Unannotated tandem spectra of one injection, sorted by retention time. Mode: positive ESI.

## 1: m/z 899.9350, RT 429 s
pico 382.2105 intens. 200
pico 283.1365 intens. 205
pico 276.1290 intens. 245
pico 265.1247 intens. 202
pico 256.1288 intens. 222
pico 249.1589 intens. 205
pico 243.1320 intens. 229
pico 227.1025 intens. 228
pico 215.1007 intens. 275
pico 213.1551 intens. 265
pico 211.1027 intens. 205
pico 201.1203 intens. 295
pico 199.1053 intens. 268
pico 189.0926 intens. 209
pico 187.1069 intens. 239
pico 185.0931 intens. 199
pico 183.1477 intens. 304
pico 173.1271 intens. 194
pico 167.0823 intens. 200
pico 159.0912 intens. 526
pico 157.1316 intens. 194
pico 136.0757 intens. 1000
pico 132.0811 intens. 239
pico 130.0619 intens. 346
pico 129.1010 intens. 840
pico 129.0641 intens. 202
pico 120.0800 intens. 905
pico 110.0711 intens. 280

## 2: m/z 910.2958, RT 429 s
pico 549.7711 intens. 190
pico 467.2549 intens. 228
pico 413.1675 intens. 207
pico 286.1067 intens. 245
pico 243.1346 intens. 174
pico 240.1354 intens. 182
pico 228.1331 intens. 215
pico 227.1048 intens. 174
pico 226.1526 intens. 177
pico 213.0845 intens. 207
pico 204.0885 intens. 247
pico 201.1217 intens. 221
pico 186.0816 intens. 221
pico 185.1283 intens. 286
pico 185.0913 intens. 211
pico 176.1138 intens. 193
pico 171.1152 intens. 379
pico 168.0789 intens. 218
pico 160.0965 intens. 242
pico 160.0767 intens. 200
pico 159.0911 intens. 1000
pico 137.0798 intens. 182
pico 136.0749 intens. 839
pico 130.0648 intens. 207
pico 129.1014 intens. 696
pico 126.0546 intens. 192
pico 120.0795 intens. 450
pico 110.0712 intens. 174

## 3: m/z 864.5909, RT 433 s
pico 766.8937 intens. 171
pico 657.3187 intens. 190
pico 614.2962 intens. 181
pico 398.1588 intens. 210
pico 362.1488 intens. 179
pico 261.1581 intens. 223
pico 257.1359 intens. 177
pico 254.1493 intens. 197
pico 249.1544 intens. 195
pico 244.1246 intens. 192
pico 244.0910 intens. 266
pico 243.1082 intens. 221
pico 242.1356 intens. 190
pico 234.1246 intens. 176
pico 215.1412 intens. 189
pico 215.0999 intens. 272
pico 201.1229 intens. 232
pico 187.0735 intens. 169
pico 186.1222 intens. 216
pico 185.0905 intens. 177
pico 173.1250 intens. 173
pico 159.0906 intens. 595
pico 155.0821 intens. 210
pico 136.0757 intens. 668
pico 129.1014 intens. 952
pico 121.0823 intens. 302
pico 120.0812 intens. 1000
pico 110.0716 intens. 224

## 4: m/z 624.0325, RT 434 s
pico 624.0331 intens. 24
pico 622.0287 intens. 1000
pico 558.0142 intens. 42
pico 540.0056 intens. 122
pico 477.9887 intens. 51
pico 475.9920 intens. 28
pico 455.9869 intens. 21
pico 413.9765 intens. 23
pico 393.9702 intens. 31
pico 331.9531 intens. 22

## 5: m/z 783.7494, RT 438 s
pico 666.3362 intens. 198
pico 622.0363 intens. 184
pico 344.1501 intens. 231
pico 297.1501 intens. 176
pico 233.0967 intens. 191
pico 231.1168 intens. 177
pico 231.0972 intens. 176
pico 230.1425 intens. 152
pico 226.1189 intens. 156
pico 223.0873 intens. 162
pico 217.1333 intens. 177
pico 213.0885 intens. 169
pico 211.1458 intens. 193
pico 201.1212 intens. 184
pico 186.1255 intens. 157
pico 185.0946 intens. 193
pico 176.1189 intens. 151
pico 173.1298 intens. 344
pico 171.1156 intens. 171
pico 171.0728 intens. 196
pico 159.0904 intens. 519
pico 136.0752 intens. 549
pico 133.0656 intens. 155
pico 132.0771 intens. 210
pico 130.0636 intens. 290
pico 129.1033 intens. 672
pico 120.0800 intens. 1000
pico 110.0709 intens. 361

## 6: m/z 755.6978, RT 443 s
pico 622.0233 intens. 238
pico 552.3138 intens. 265
pico 458.7432 intens. 261
pico 344.1490 intens. 331
pico 272.1105 intens. 272
pico 259.0989 intens. 240
pico 258.1058 intens. 240
pico 244.0949 intens. 238
pico 239.1496 intens. 265
pico 226.1177 intens. 286
pico 213.0833 intens. 277
pico 211.1450 intens. 354
pico 209.0885 intens. 349
pico 201.1256 intens. 243
pico 200.1400 intens. 256
pico 195.0843 intens. 249
pico 189.1034 intens. 265
pico 185.0920 intens. 381
pico 184.0713 intens. 238
pico 183.1468 intens. 454
pico 183.1102 intens. 240
pico 167.0823 intens. 274
pico 159.0880 intens. 535
pico 142.0642 intens. 288
pico 136.0763 intens. 456
pico 132.0790 intens. 252
pico 129.1018 intens. 1000
pico 120.0818 intens. 737

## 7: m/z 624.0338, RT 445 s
pico 624.0328 intens. 23
pico 622.0289 intens. 1000
pico 558.0156 intens. 40
pico 540.0043 intens. 135
pico 477.9881 intens. 61
pico 475.9924 intens. 30
pico 455.9865 intens. 23
pico 415.9713 intens. 24
pico 413.9751 intens. 24
pico 393.9698 intens. 42
pico 331.9533 intens. 20

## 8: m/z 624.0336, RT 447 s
pico 624.0323 intens. 29
pico 622.0293 intens. 1000
pico 558.0140 intens. 51
pico 540.0051 intens. 139
pico 477.9876 intens. 66
pico 475.9915 intens. 34
pico 455.9875 intens. 25
pico 415.9707 intens. 25
pico 413.9750 intens. 24
pico 393.9707 intens. 40
pico 331.9536 intens. 23

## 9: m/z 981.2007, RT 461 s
pico 896.0051 intens. 201
pico 801.0646 intens. 198
pico 773.9944 intens. 217
pico 584.3301 intens. 201
pico 457.2432 intens. 251
pico 364.1714 intens. 204
pico 344.1454 intens. 212
pico 340.7282 intens. 206
pico 340.0937 intens. 219
pico 315.1716 intens. 295
pico 286.1328 intens. 230
pico 284.1702 intens. 271
pico 261.1227 intens. 230
pico 243.1096 intens. 238
pico 233.1290 intens. 243
pico 227.0997 intens. 259
pico 225.1590 intens. 274
pico 213.1570 intens. 227
pico 209.0961 intens. 227
pico 201.1208 intens. 274
pico 181.0945 intens. 269
pico 171.1120 intens. 245
pico 159.0929 intens. 441
pico 136.0741 intens. 517
pico 130.0638 intens. 219
pico 129.1014 intens. 1000
pico 120.0798 intens. 533
pico 110.0709 intens. 248

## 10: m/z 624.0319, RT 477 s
pico 624.0326 intens. 27
pico 622.0293 intens. 1000
pico 558.0153 intens. 44
pico 540.0065 intens. 113
pico 477.9896 intens. 40
pico 475.9931 intens. 28
pico 455.9844 intens. 24
pico 413.9761 intens. 21
pico 393.9705 intens. 32

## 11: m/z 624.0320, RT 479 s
pico 624.0319 intens. 22
pico 622.0288 intens. 1000
pico 558.0150 intens. 44
pico 540.0049 intens. 135
pico 477.9878 intens. 49
pico 475.9926 intens. 36
pico 455.9867 intens. 35
pico 415.9707 intens. 21
pico 413.9761 intens. 21
pico 393.9703 intens. 32
pico 331.9525 intens. 22

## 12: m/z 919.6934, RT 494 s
pico 659.5048 intens. 241
pico 568.2728 intens. 211
pico 523.2251 intens. 208
pico 503.2454 intens. 226
pico 470.9179 intens. 246
pico 370.2160 intens. 282
pico 344.2041 intens. 221
pico 337.1463 intens. 213
pico 316.1354 intens. 228
pico 272.1741 intens. 241
pico 260.1403 intens. 239
pico 245.1326 intens. 259
pico 244.0925 intens. 213
pico 240.1313 intens. 277
pico 235.1102 intens. 264
pico 227.1767 intens. 305
pico 215.1395 intens. 228
pico 205.1027 intens. 391
pico 201.1215 intens. 228
pico 201.0823 intens. 327
pico 187.1090 intens. 226
pico 187.0912 intens. 236
pico 171.1112 intens. 429
pico 159.0905 intens. 614
pico 143.1212 intens. 312
pico 136.0727 intens. 609
pico 130.0632 intens. 264
pico 129.1033 intens. 1000

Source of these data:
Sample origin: Homo sapiens
Mass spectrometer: maXis
Material: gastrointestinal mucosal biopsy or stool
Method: aqueous extract, maXis
Title: Human dataset
